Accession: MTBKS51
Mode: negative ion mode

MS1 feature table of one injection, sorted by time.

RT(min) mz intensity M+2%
1.39 152.893 3.1e1 -
1.39 868.948 2.6e1 -
1.39 837.949 7.1e0 -
1.40 690.003 4.7e1 -
1.40 428.942 3.6e1 -
1.40 358.474 2.9e1 -
1.40 853.924 1.6e1 -
1.40 765.983 1.4e1 -
1.40 360.686 9.7e0 -
1.40 116.015 3.0e1 -
1.40 454.944 1.0e1 -
1.40 745.024 7.7e0 -
1.40 824.992 6.1e0 -
1.41 1421.120 3.0e1 -
1.41 1134.013 2.0e1 -
1.41 535.019 1.1e1 -
1.41 411.939 8.1e0 -
1.42 721.026 3.8e1 -
1.42 816.983 3.1e1 -
1.42 227.025 2.2e1 -
1.42 1424.129 1.4e1 -
1.42 792.966 1.0e1 -
1.42 996.179 5.4e0 -
1.43 720.020 4.7e1 -
1.43 1064.063 1.8e1 -
1.43 1384.093 1.4e1 -
1.43 354.998 1.0e1 -
1.43 653.068 5.1e0 -
1.44 554.920 2.8e1 -
1.44 1056.121 1.8e1 -
1.44 242.081 7.1e0 -
1.45 707.042 1.4e1 -
1.45 274.098 1.3e1 -
1.45 1438.086 6.1e0 -
1.45 652.969 5.1e0 -
1.45 1012.109 4.1e0 -
1.45 1078.062 2.3e1 -
1.45 454.951 1.0e1 -
1.45 807.954 8.1e0 -
1.46 1028.112 4.9e1 -
1.46 687.082 4.5e1 -
1.46 330.030 3.6e1 -
1.46 1078.043 2.2e1 -
1.46 116.927 9.1e0 -
1.46 611.139 8.1e0 -
1.46 774.951 6.2e0 -
1.47 338.063 4.9e1 -
1.47 179.043 4.5e1 -
1.47 815.970 4.4e1 -
1.47 230.955 1.5e1 -
1.47 1063.085 1.0e1 -
1.47 1439.045 4.1e0 -
1.48 764.039 3.5e1 -
1.48 1064.053 1.5e1 -
1.48 197.055 1.3e1 -
1.48 135.055 1.1e1 -
1.49 689.058 4.9e1 -
1.49 668.068 4.8e1 -
1.49 354.057 3.3e1 -
1.49 404.039 2.5e1 -
1.49 177.030 1.4e1 -
1.49 437.038 1.3e1 -
1.49 410.937 1.2e1 -
1.49 1079.042 1.1e1 -
1.49 166.094 9.1e0 -
1.49 592.883 8.8e0 -
1.49 708.043 5.1e0 -
1.50 439.983 1.8e1 -
1.50 801.999 8.1e0 -
1.51 427.993 2.2e1 -
1.51 817.955 1.7e1 -
1.51 892.891 5.1e0 -
1.51 493.948 4.3e1 -
1.51 540.909 1.7e1 -
1.51 662.068 1.3e1 -
1.51 359.397 1.1e1 -
1.53 1115.028 8.1e0 -
1.55 899.077 2.1e1 -
1.56 819.035 8.1e0 -
1.56 183.013 1.2e1 -
1.56 116.931 1.1e1 -
1.56 166.036 9.3e0 -
1.56 510.890 8.1e0 -
1.57 209.892 9.1e0 -
1.57 358.315 7.5e0 -
1.57 101.024 7.1e0 -
1.58 691.013 2.4e1 -
1.58 227.016 2.4e1 -
1.58 179.994 1.5e1 -
1.59 742.020 3.7e1 -
1.59 278.067 1.5e1 -
1.59 1168.921 8.0e0 -
1.60 128.037 2.6e1 -
1.60 870.939 1.7e1 -
1.60 540.896 1.4e1 -
1.60 530.023 1.1e1 -
1.60 134.977 8.1e0 -
1.61 988.208 1.6e1 -
1.61 1126.990 7.1e0 -
1.62 811.148 2.2e1 -
1.62 133.050 2.0e1 -
1.62 428.947 4.9e1 -
1.62 152.893 3.6e1 -
1.62 330.976 1.7e1 -
1.62 183.017 1.6e1 -
1.63 399.999 3.1e1 -
1.63 811.173 2.0e1 -
1.64 833.019 3.7e1 -
1.64 508.901 3.5e1 -
1.64 1152.000 2.7e1 -
1.64 116.924 1.5e1 -
1.64 1209.031 1.1e1 -
1.64 210.904 9.1e0 -
1.64 766.975 8.1e0 -
1.65 410.935 3.9e1 -
1.65 509.911 1.8e1 -
1.66 691.997 3.3e1 -
1.66 276.988 1.9e1 -
1.66 402.930 1.7e1 -
1.66 275.992 1.4e1 -
1.67 266.891 3.3e1 -
1.67 359.771 3.0e1 -
1.67 1138.004 2.4e1 -
1.67 168.886 2.2e1 -
1.67 765.971 1.9e1 -
1.67 358.862 1.5e1 -
1.67 687.975 1.0e1 -
1.68 195.971 3.6e1 -
1.68 1128.002 3.0e1 -
1.68 891.155 2.8e1 -
1.68 661.057 2.8e1 -
1.68 797.005 2.8e1 -
1.68 357.274 2.2e1 -
1.68 850.930 2.1e1 -
1.68 820.139 1.6e1 -
1.68 483.898 1.4e1 -
1.68 101.024 8.1e0 -
1.69 1114.025 4.9e1 -
1.69 767.970 4.5e1 -
1.69 438.983 4.1e1 -
1.69 1098.066 2.1e1 -
1.69 427.991 1.2e1 -
1.69 128.934 8.1e0 -
1.69 430.947 7.1e0 -
1.69 893.155 6.3e0 -
1.69 764.955 6.1e0 -
1.70 439.980 4.7e1 -
1.70 1100.040 4.3e1 -
1.70 290.981 4.2e1 -
1.70 527.947 4.1e1 -
1.70 607.904 3.7e1 -
1.70 278.064 3.4e1 -
1.70 511.987 2.5e1 -
1.70 479.947 1.8e1 -
1.70 482.887 1.4e1 -
1.70 134.974 1.1e1 -
1.70 1526.969 1.1e1 -
1.70 1099.045 9.1e0 -
1.70 938.834 6.1e0 -
1.71 868.931 4.2e1 -
1.71 760.978 1.9e1 -
1.71 145.051 1.7e1 -
1.71 852.959 1.5e1 -
1.71 851.926 1.2e1 -
1.71 920.833 9.4e0 -
1.71 210.895 9.1e0 -
1.71 816.931 8.1e0 -
1.71 1103.978 4.1e0 -
1.72 227.021 4.5e1 -
1.72 240.998 3.2e1 -
1.72 539.981 2.4e1 -
1.72 226.875 1.8e1 -
1.72 128.930 9.8e0 -
1.72 835.988 7.1e0 -
1.73 691.013 4.9e1 -
1.73 179.994 3.5e1 -
1.73 774.970 3.1e1 -
1.73 811.159 3.0e1 -
1.73 762.109 2.4e1 -
1.73 247.845 1.9e1 -
1.73 484.894 1.3e1 -
1.73 496.012 1.3e1 -
1.73 347.915 1.0e1 -
1.73 446.898 9.1e0 -
1.73 128.033 4.5e1 -
1.73 345.905 2.9e1 -
1.75 457.937 1.9e1 -
1.75 126.952 6.1e0 -
1.78 162.989 8.6e0 -
1.78 520.215 7.1e0 -
1.80 183.011 2.2e1 -
1.80 422.097 6.1e0 -
1.81 102.947 9.0e0 -
1.83 127.049 7.1e0 -
1.84 1207.355 2.6e1 -
1.84 434.139 7.1e0 -
1.84 145.063 6.1e0 -
1.84 417.922 4.1e0 -
1.84 649.082 4.1e0 -
1.84 402.048 1.9e1 -
